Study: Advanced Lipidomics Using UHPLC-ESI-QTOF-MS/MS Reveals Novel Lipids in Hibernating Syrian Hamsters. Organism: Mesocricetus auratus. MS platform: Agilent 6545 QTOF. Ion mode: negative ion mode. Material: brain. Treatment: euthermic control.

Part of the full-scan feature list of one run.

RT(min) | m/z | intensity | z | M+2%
15.13 | 379.155 | 7.8e2 | - | -
15.13 | 446.969 | 7.6e2 | - | -
15.16 | 143.021 | 1.0e3 | - | -
15.16 | 416.988 | 7.8e2 | - | -
15.16 | 663.002 | 7.4e2 | - | -
15.18 | 1051.945 | 7.7e2 | - | -
15.18 | 280.977 | 1.0e3 | - | -
15.19 | 421.202 | 1.6e3 | - | -
15.19 | 169.086 | 8.5e2 | - | -
15.19 | 317.020 | 7.9e2 | - | -
15.21 | 442.036 | 7.4e2 | - | -
15.24 | 731.007 | 7.5e2 | - | -
15.26 | 183.101 | 2.0e3 | - | -
15.26 | 858.944 | 8.8e2 | - | -
15.27 | 940.954 | 8.2e2 | - | -
15.28 | 1006.938 | 7.6e2 | - | -
15.29 | 962.910 | 7.6e2 | 1 | -
15.30 | 446.966 | 8.9e2 | - | -
15.32 | 157.086 | 7.9e2 | - | -
15.38 | 312.171 | 3.4e3 | - | -
15.38 | 227.200 | 2.5e3 | - | -
15.38 | 313.166 | 1.2e3 | - | -
15.38 | 181.009 | 8.8e2 | - | -
15.40 | 265.146 | 3.2e3 | 1 | -
15.41 | 583.244 | 9.3e2 | - | -
15.45 | 729.026 | 1.7e3 | - | -
15.45 | 185.081 | 1.2e3 | - | -
15.45 | 181.991 | 7.6e2 | - | -
15.46 | 565.024 | 2.9e3 | - | -
15.47 | 693.971 | 9.0e2 | - | -
15.48 | 327.252 | 7.8e2 | - | -
15.48 | 832.931 | 7.5e2 | - | -
15.49 | 115.919 | 5.1e3 | - | -
15.51 | 387.217 | 9.2e2 | - | -
15.53 | 171.065 | 1.7e3 | - | -
15.56 | 687.023 | 9.8e2 | - | -
15.57 | 566.999 | 7.9e2 | - | -
15.58 | 337.203 | 1.1e3 | - | -
15.58 | 842.963 | 8.9e2 | - | -
15.59 | 427.017 | 2.8e3 | - | -
15.64 | 242.175 | 1.1e3 | - | -
15.65 | 976.926 | 1.0e3 | 1 | -
15.65 | 788.964 | 7.4e2 | - | -
15.66 | 446.978 | 7.7e2 | - | -
15.66 | 110.975 | 7.5e2 | - | -
15.67 | 446.968 | 7.7e2 | - | -
15.68 | 116.972 | 4.3e3 | - | -
15.68 | 426.365 | 7.8e2 | - | -
15.68 | 566.994 | 7.3e2 | - | -
15.69 | 1020.956 | 8.8e2 | - | -
15.72 | 461.334 | 8.3e2 | - | -
15.72 | 446.962 | 7.6e2 | - | -
15.72 | 801.002 | 7.5e2 | - | -
15.73 | 595.022 | 9.1e2 | - | -
15.73 | 488.969 | 8.5e2 | - | -
15.73 | 282.953 | 8.2e2 | - | -
15.73 | 119.946 | 1.2e3 | - | -
15.77 | 186.112 | 8.8e2 | - | -
15.79 | 693.277 | 7.4e2 | - | -
15.81 | 482.319 | 1.1e3 | - | -
15.83 | 232.169 | 1.3e3 | - | -
15.84 | 157.086 | 7.5e2 | - | -
15.90 | 277.027 | 2.2e3 | - | -
15.91 | 446.964 | 8.9e2 | - | -
15.91 | 282.956 | 8.2e2 | - | -
16.00 | 446.969 | 8.6e2 | - | -
16.02 | 896.985 | 1.4e3 | - | -
16.02 | 591.020 | 7.5e2 | - | -
16.03 | 938.989 | 1.3e3 | - | -
16.03 | 282.952 | 7.7e2 | - | -
16.04 | 389.999 | 1.2e3 | - | -
16.04 | 619.032 | 1.1e3 | - | -
16.04 | 324.963 | 7.3e2 | - | -
16.08 | 650.978 | 1.7e3 | - | -
16.11 | 255.196 | 7.5e2 | - | -
16.15 | 818.951 | 7.5e2 | - | -
16.18 | 983.994 | 1.3e3 | - | -
16.18 | 213.185 | 1.3e3 | - | -
16.18 | 704.986 | 8.1e2 | - | -
16.20 | 758.023 | 1.0e3 | - | -
16.22 | 403.263 | 1.7e3 | - | -
16.23 | 446.964 | 9.7e2 | - | -
16.23 | 663.001 | 7.7e2 | - | -
16.25 | 236.077 | 5.8e3 | - | -
16.26 | 746.975 | 8.0e2 | - | -
16.27 | 605.022 | 1.4e3 | - | -
16.28 | 180.015 | 8.2e2 | - | -
16.28 | 288.994 | 7.5e2 | - | -
16.33 | 832.932 | 8.8e2 | - | -
16.34 | 771.016 | 2.0e3 | - | -
16.34 | 101.001 | 1.2e3 | - | -
16.37 | 186.112 | 9.1e2 | - | -
16.37 | 676.995 | 8.1e2 | - | -
16.37 | 567.000 | 7.4e2 | - | -
16.37 | 362.980 | 1.5e3 | - | -
16.37 | 591.021 | 7.9e2 | - | -
16.39 | 486.972 | 2.2e3 | 1 | -
16.39 | 801.987 | 8.1e2 | - | -
16.40 | 872.948 | 8.7e2 | - | -
16.40 | 443.257 | 7.5e2 | - | -
